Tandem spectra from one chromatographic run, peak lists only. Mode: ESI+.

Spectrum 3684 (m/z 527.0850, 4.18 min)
177.983 (50) 222.963 (75) 306.067 (50) 306.080 (50) 324.001 (50) 324.991 (50) 366.020 (50) 426.022 (100) 426.063 (50) 469.119 (50)

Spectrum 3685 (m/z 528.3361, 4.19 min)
183.147 (50) 187.114 (50) 211.134 (100) 249.066 (100) 281.013 (50) 298.171 (50) 307.000 (75) 310.211 (100) 312.195 (75) 427.041 (75)

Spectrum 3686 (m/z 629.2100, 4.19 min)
186.824 (50) 205.096 (25) 249.059 (25) 260.053 (25) 265.028 (25) 303.056 (100) 344.072 (50) 344.101 (50) 363.082 (50) 408.127 (50)

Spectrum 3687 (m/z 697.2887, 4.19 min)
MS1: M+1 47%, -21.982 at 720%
281.003 (20) 476.118 (20) 494.062 (20) 505.089 (20) 667.290 (20) 679.293 (40) 697.295 (100)

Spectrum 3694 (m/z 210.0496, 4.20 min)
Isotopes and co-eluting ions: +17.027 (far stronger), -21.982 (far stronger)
74.024 (100) 78.040 (50) 88.076 (50) 92.055 (50) 94.066 (50) 95.063 (50) 119.058 (50) 121.046 (50) 129.053 (50) 175.052 (100)

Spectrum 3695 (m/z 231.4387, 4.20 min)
85.021 (100)

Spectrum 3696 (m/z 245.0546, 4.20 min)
40.961 (100) 67.982 (11) 84.086 (11) 104.106 (22) 158.031 (6) 160.040 (6) 160.053 (6) 227.075 (6)

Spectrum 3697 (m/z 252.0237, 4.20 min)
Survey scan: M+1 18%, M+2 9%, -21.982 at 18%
56.962 (50) 124.040 (100) 140.037 (100) 170.037 (50)

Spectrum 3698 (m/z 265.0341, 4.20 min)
72.048 (25) 86.099 (25) 112.895 (25) 122.073 (100) 144.046 (25) 160.047 (25) 161.037 (25) 162.032 (25) 205.043 (25) 265.030 (25)

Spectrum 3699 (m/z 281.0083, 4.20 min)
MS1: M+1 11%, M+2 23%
59.059 (100) 60.063 (67)

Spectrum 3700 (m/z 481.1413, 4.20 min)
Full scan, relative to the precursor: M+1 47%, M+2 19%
208.000 (6) 223.969 (6) 223.977 (6) 252.022 (17) 252.040 (11) 259.243 (6) 260.049 (100) 267.967 (6) 268.001 (22) 268.022 (6)

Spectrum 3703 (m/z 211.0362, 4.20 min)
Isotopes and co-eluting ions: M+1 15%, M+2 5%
58.065 (100) 60.080 (100) 84.911 (33) 104.113 (33)

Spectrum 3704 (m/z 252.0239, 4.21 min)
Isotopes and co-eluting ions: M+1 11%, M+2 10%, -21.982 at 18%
56.962 (33) 81.996 (33) 86.908 (33) 124.047 (100) 140.047 (33) 152.037 (33) 170.053 (100)

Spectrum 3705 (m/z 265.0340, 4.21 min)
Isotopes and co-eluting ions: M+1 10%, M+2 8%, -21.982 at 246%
86.097 (33) 100.079 (67) 112.900 (33) 122.069 (100) 144.046 (33)

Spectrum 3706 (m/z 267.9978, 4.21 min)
55.049 (50) 59.049 (100) 94.929 (50) 136.063 (100)

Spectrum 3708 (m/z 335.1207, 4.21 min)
67.981 (22) 104.112 (100) 112.895 (22) 160.042 (44) 170.005 (22) 186.013 (11) 204.040 (85)

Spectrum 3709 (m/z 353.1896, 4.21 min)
84.044 (4) 86.099 (16) 98.060 (5) 126.057 (24) 132.099 (13) 138.056 (100) 144.069 (23) 168.061 (38) 186.074 (33) 204.081 (24)

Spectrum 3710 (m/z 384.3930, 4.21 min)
112.895 (33) 138.055 (33) 296.313 (100) 367.374 (100)

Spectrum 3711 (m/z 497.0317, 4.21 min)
188.067 (6) 205.966 (13) 223.973 (25) 268.001 (100) 268.031 (6) 437.235 (6)

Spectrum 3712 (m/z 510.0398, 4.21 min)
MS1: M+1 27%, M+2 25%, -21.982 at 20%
205.952 (3) 223.969 (9) 265.026 (3) 268.001 (12) 281.006 (100) 282.992 (3) 301.124 (3) 306.983 (3) 307.005 (3) 466.150 (6)

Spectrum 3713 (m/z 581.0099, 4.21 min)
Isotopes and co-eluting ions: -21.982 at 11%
242.000 (4) 265.033 (8) 280.142 (4) 280.996 (100) 352.060 (4) 359.993 (4) 412.060 (4) 507.087 (4) 581.008 (4)

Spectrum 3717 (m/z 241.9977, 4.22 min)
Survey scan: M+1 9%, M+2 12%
41.040 (25) 44.050 (50) 86.061 (25) 86.095 (100)

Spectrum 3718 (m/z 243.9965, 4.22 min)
40.962 (100) 83.012 (14) 85.028 (14) 104.107 (14) 226.064 (28)

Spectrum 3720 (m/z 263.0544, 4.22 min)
40.962 (9) 86.096 (100) 132.105 (11)

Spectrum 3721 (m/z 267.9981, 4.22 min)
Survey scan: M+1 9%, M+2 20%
40.960 (50) 86.097 (100) 114.891 (50) 136.066 (50) 159.087 (50)

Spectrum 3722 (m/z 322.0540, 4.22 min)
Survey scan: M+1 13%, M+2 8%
100.918 (33) 190.009 (100) 322.051 (33)

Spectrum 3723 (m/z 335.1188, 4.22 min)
67.981 (14) 81.992 (5) 97.991 (5) 104.106 (100) 112.891 (5) 126.019 (5) 160.042 (19) 186.013 (5) 204.032 (14) 222.053 (5)

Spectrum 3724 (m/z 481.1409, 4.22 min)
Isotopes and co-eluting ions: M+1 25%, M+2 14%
112.895 (7) 176.861 (3) 223.967 (3) 230.071 (3) 252.033 (10) 260.051 (100) 267.987 (10) 268.004 (10) 281.010 (3)

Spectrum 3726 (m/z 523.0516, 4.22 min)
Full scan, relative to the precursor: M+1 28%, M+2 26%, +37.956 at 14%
281.006 (100) 318.959 (3)

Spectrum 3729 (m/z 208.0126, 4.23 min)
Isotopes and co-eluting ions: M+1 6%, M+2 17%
40.958 (50) 105.107 (50) 118.067 (50) 119.020 (50) 120.071 (50) 121.077 (100) 121.083 (100)

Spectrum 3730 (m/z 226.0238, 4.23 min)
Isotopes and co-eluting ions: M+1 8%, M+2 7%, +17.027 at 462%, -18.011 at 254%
79.053 (100)

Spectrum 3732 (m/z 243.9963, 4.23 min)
40.962 (100) 85.028 (7) 112.058 (7) 226.079 (14)

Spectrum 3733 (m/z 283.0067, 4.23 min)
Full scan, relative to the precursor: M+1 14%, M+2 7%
40.962 (100)

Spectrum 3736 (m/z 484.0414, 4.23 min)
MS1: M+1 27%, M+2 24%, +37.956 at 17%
242.000 (32) 280.144 (3) 281.005 (100) 319.152 (3)

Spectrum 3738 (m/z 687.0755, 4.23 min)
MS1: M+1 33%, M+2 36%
241.993 (81) 281.005 (100) 445.009 (3) 445.030 (4) 484.030 (39)

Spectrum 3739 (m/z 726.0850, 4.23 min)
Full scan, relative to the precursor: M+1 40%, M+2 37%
241.991 (13) 281.010 (100) 318.967 (3) 484.043 (17) 523.000 (3) 523.061 (21) 726.080 (5)

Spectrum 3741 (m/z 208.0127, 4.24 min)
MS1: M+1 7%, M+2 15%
94.070 (50) 104.063 (100) 104.109 (50) 105.118 (100) 120.077 (50) 121.078 (50) 121.092 (100)

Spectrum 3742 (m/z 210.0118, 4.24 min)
40.961 (100) 119.063 (8) 147.058 (8)

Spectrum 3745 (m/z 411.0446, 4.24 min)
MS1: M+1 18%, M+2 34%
207.979 (19) 208.006 (14) 242.000 (100)

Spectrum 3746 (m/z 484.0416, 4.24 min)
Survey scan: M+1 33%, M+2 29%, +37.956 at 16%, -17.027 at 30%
176.869 (2) 241.998 (27) 280.137 (2) 281.012 (100) 353.097 (2)

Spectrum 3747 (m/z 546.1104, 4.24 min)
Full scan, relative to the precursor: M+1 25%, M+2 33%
208.014 (100) 377.038 (3) 377.057 (4)

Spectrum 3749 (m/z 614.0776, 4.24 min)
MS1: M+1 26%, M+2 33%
207.975 (6) 208.010 (9) 241.995 (100) 411.062 (4)

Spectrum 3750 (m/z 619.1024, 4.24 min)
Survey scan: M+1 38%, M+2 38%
207.975 (7) 208.016 (13) 281.008 (100) 450.054 (7)

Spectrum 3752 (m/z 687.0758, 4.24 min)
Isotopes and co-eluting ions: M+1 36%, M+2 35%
176.865 (2) 176.880 (4) 241.995 (60) 243.011 (2) 281.010 (100) 445.018 (6) 445.038 (6) 484.015 (8) 484.055 (19) 687.080 (4)

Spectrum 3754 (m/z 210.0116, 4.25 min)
40.963 (100)

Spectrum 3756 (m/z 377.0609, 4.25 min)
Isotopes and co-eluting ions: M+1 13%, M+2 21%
208.012 (100)

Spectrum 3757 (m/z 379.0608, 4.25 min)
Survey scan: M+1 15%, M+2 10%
40.963 (34) 207.979 (15) 208.008 (54) 208.040 (5) 209.002 (3) 209.980 (12) 210.011 (100) 211.265 (3) 226.030 (3) 281.012 (5)

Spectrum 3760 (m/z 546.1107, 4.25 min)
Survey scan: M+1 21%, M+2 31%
208.016 (100) 377.060 (4)

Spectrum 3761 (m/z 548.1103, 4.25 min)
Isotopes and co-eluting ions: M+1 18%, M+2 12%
207.979 (4) 208.010 (100) 209.016 (6) 209.984 (11) 210.013 (81) 281.010 (16) 377.060 (3) 379.063 (8)

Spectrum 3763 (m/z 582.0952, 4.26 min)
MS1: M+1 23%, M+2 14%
207.973 (4) 208.016 (42) 210.015 (37) 241.995 (100) 243.002 (8) 243.993 (58) 281.008 (4) 379.057 (4) 379.076 (4) 413.024 (4)

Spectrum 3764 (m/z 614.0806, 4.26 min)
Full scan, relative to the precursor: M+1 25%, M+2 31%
207.971 (3) 207.985 (3) 208.002 (7) 208.008 (9) 241.998 (100) 411.022 (3) 411.073 (3) 445.012 (3) 445.032 (3)

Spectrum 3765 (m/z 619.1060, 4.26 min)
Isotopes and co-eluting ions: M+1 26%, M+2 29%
207.979 (4) 208.014 (18) 281.008 (100) 450.059 (5)

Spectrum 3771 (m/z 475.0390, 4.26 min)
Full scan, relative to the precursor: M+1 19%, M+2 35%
208.014 (100)

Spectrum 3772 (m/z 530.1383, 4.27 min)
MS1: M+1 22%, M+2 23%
192.038 (18) 208.014 (100) 361.101 (4)

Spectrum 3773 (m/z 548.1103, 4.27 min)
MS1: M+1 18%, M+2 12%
208.018 (100) 209.014 (6) 210.011 (95) 281.010 (10) 377.065 (2) 379.063 (7)

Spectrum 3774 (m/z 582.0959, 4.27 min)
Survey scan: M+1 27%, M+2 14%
208.010 (62) 209.016 (5) 210.013 (47) 241.998 (88) 243.002 (17) 244.000 (100) 281.001 (3) 281.024 (3) 377.065 (3) 413.055 (7)

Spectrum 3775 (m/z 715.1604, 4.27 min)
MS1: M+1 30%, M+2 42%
207.969 (3) 207.983 (2) 208.018 (63) 377.065 (100) 546.108 (26)

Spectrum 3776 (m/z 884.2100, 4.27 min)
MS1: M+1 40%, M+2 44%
208.010 (10) 377.063 (34) 546.118 (100) 715.167 (18)

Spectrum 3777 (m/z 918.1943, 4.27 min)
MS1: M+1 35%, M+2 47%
208.014 (12) 241.991 (7) 377.068 (21) 411.050 (22) 546.108 (37) 580.100 (100) 715.129 (4) 715.152 (5) 749.146 (20) 918.192 (7)

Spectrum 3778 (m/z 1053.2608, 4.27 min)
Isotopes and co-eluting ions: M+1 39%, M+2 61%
208.014 (2) 377.073 (11) 546.111 (50) 715.159 (45) 884.217 (100) 1053.270 (42)

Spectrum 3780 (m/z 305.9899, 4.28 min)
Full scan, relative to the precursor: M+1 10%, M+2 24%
208.020 (100)

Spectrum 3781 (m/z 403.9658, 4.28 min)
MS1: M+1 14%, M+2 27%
136.936 (8) 208.014 (100)

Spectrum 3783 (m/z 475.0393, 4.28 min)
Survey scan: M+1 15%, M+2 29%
208.016 (100)

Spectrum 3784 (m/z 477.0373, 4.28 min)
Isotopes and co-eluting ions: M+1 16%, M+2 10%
40.964 (3) 94.929 (12) 176.871 (2) 208.014 (100) 209.016 (4) 210.013 (71) 281.006 (6)

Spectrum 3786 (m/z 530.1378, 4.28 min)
136.936 (5) 192.038 (17) 208.012 (100) 234.913 (3) 235.911 (3) 241.987 (3) 242.002 (3) 242.015 (3) 361.085 (3) 361.095 (3)

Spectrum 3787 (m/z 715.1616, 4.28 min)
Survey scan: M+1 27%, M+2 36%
208.012 (68) 375.899 (2) 377.068 (100) 546.105 (26)

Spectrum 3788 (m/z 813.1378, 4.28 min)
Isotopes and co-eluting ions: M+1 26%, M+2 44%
208.014 (32) 305.994 (4) 375.904 (2) 377.066 (99) 475.042 (34) 546.115 (100) 644.107 (4) 715.133 (3) 715.164 (5) 715.186 (3)

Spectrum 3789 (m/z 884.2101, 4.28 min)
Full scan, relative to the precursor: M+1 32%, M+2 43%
208.010 (15) 377.068 (60) 377.112 (3) 475.033 (3) 546.111 (100) 715.167 (15)

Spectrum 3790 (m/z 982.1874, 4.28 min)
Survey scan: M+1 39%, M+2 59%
208.002 (6) 377.060 (27) 475.042 (23) 546.115 (100) 644.082 (31) 715.160 (66) 813.154 (64) 813.186 (30) 884.206 (38) 982.187 (18)

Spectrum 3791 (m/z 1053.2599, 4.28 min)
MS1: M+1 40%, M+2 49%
208.006 (4) 208.018 (4) 377.060 (8) 475.030 (4) 546.121 (49) 644.086 (4) 686.009 (4) 715.160 (47) 884.218 (100) 1053.275 (54)

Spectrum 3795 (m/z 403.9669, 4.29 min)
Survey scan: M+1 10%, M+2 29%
136.943 (6) 208.014 (100)

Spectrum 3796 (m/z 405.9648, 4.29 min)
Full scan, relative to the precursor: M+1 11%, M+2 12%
40.962 (9) 94.928 (9) 136.944 (8) 138.935 (7) 176.871 (3) 208.014 (100) 210.013 (83)

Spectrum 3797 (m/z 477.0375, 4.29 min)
40.963 (4) 94.932 (9) 208.018 (100) 209.018 (4) 210.015 (83) 281.015 (12)

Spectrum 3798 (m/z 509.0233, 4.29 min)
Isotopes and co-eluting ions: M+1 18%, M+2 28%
208.010 (27) 242.000 (100)

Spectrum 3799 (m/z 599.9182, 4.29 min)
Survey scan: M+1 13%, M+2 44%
136.938 (10) 208.016 (100) 234.917 (18) 305.989 (39) 403.970 (8)

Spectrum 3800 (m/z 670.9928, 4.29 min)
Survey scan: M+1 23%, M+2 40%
208.012 (100) 234.926 (4) 305.991 (45) 377.060 (49) 403.959 (12) 475.033 (13)

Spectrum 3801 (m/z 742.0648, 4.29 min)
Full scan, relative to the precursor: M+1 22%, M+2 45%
208.016 (59) 305.981 (21) 377.060 (100) 403.947 (5) 475.051 (35) 546.121 (25)

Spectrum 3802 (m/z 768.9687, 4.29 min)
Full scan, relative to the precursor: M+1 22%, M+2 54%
208.010 (43) 234.909 (4) 305.996 (52) 332.889 (10) 377.063 (66) 403.967 (93) 475.036 (100) 501.951 (5) 572.977 (7) 573.024 (14)

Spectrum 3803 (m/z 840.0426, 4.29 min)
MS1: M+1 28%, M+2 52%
208.012 (20) 305.994 (11) 377.055 (42) 403.973 (16) 475.045 (100) 546.108 (46) 573.014 (17) 644.089 (19) 670.980 (5) 742.071 (7)

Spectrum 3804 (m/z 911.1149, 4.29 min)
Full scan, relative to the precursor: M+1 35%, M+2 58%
208.010 (7) 377.071 (35) 403.981 (6) 475.042 (64) 546.121 (100) 573.014 (7) 644.082 (35) 715.160 (23) 742.055 (15) 813.130 (23)

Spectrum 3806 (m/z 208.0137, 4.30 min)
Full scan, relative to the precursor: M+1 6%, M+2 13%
121.086 (100)

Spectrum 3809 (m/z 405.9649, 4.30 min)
40.961 (9) 94.928 (9) 136.943 (7) 138.939 (5) 176.878 (3) 208.014 (100) 209.018 (2) 210.013 (78)

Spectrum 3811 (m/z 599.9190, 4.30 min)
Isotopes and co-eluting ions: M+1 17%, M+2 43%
136.939 (10) 208.014 (100) 234.922 (17) 305.991 (36) 403.967 (6)

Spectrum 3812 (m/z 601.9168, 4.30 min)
136.939 (13) 176.878 (8) 208.014 (100) 210.013 (40) 234.915 (18) 236.914 (13) 305.991 (41) 307.990 (31) 403.964 (6) 405.958 (6)

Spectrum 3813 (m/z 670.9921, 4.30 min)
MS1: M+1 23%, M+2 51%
208.012 (100) 234.913 (3) 305.989 (54) 377.063 (64) 403.967 (14) 475.042 (20)

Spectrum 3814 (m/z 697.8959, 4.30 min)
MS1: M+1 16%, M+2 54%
136.941 (4) 208.014 (49) 234.917 (20) 305.991 (84) 332.894 (20) 403.964 (100) 501.932 (4)

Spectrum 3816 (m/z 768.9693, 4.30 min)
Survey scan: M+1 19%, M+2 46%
208.010 (34) 234.917 (6) 305.991 (40) 332.894 (4) 377.068 (52) 403.967 (71) 475.042 (100) 501.961 (7) 573.011 (14) 670.983 (3)

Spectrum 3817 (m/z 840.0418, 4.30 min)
208.014 (25) 305.989 (17) 377.060 (52) 403.973 (29) 475.045 (100) 546.111 (60) 573.021 (20) 644.089 (18) 670.976 (5) 742.063 (13)

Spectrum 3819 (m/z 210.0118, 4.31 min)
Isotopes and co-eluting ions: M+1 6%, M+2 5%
40.963 (100)

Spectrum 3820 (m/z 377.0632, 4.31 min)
109.920 (4) 136.938 (3) 178.865 (3) 180.872 (3) 208.016 (100)

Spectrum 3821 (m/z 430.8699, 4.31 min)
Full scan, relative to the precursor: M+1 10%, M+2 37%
136.939 (100) 234.915 (4)

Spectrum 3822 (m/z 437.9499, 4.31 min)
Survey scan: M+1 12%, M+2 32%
136.939 (5) 242.000 (100)

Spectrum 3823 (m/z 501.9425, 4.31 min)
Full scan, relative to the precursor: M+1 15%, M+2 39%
136.944 (12) 208.014 (100) 234.913 (4) 305.993 (4)

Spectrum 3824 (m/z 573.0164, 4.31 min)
136.939 (2) 178.865 (2) 208.016 (100) 278.950 (3) 305.989 (7) 377.063 (12)

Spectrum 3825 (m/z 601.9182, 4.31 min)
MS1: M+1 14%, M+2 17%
136.936 (8) 138.933 (5) 176.873 (5) 208.010 (100) 210.011 (38) 234.919 (13) 236.916 (11) 305.986 (24) 307.988 (38) 405.961 (11)

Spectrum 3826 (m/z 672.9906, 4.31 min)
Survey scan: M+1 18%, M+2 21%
208.012 (100) 210.011 (60) 281.013 (60) 305.993 (44) 307.995 (39) 377.060 (60) 378.986 (18) 379.065 (45) 475.039 (14) 477.038 (21)

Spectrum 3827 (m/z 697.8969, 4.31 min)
136.941 (4) 208.016 (41) 234.915 (21) 305.991 (100) 332.891 (16) 403.967 (97) 501.945 (3)

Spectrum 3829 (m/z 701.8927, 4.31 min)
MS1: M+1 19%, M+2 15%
208.016 (36) 210.021 (37) 236.909 (30) 305.991 (54) 307.983 (68) 309.993 (29) 334.902 (19) 403.964 (24) 405.958 (100) 407.971 (39)

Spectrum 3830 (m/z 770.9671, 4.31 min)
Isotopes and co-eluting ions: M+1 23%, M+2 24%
208.012 (32) 305.993 (40) 307.990 (26) 377.065 (33) 379.057 (43) 403.964 (38) 405.966 (57) 475.048 (55) 476.980 (21) 477.041 (100)

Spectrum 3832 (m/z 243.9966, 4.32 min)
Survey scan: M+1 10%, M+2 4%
40.963 (100)

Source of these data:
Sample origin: Homo sapiens
Instrument: ABI Sciex 6600 TripleTOF
Genotype: wild type
Strain: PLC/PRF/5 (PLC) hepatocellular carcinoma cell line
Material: Cultured cells
This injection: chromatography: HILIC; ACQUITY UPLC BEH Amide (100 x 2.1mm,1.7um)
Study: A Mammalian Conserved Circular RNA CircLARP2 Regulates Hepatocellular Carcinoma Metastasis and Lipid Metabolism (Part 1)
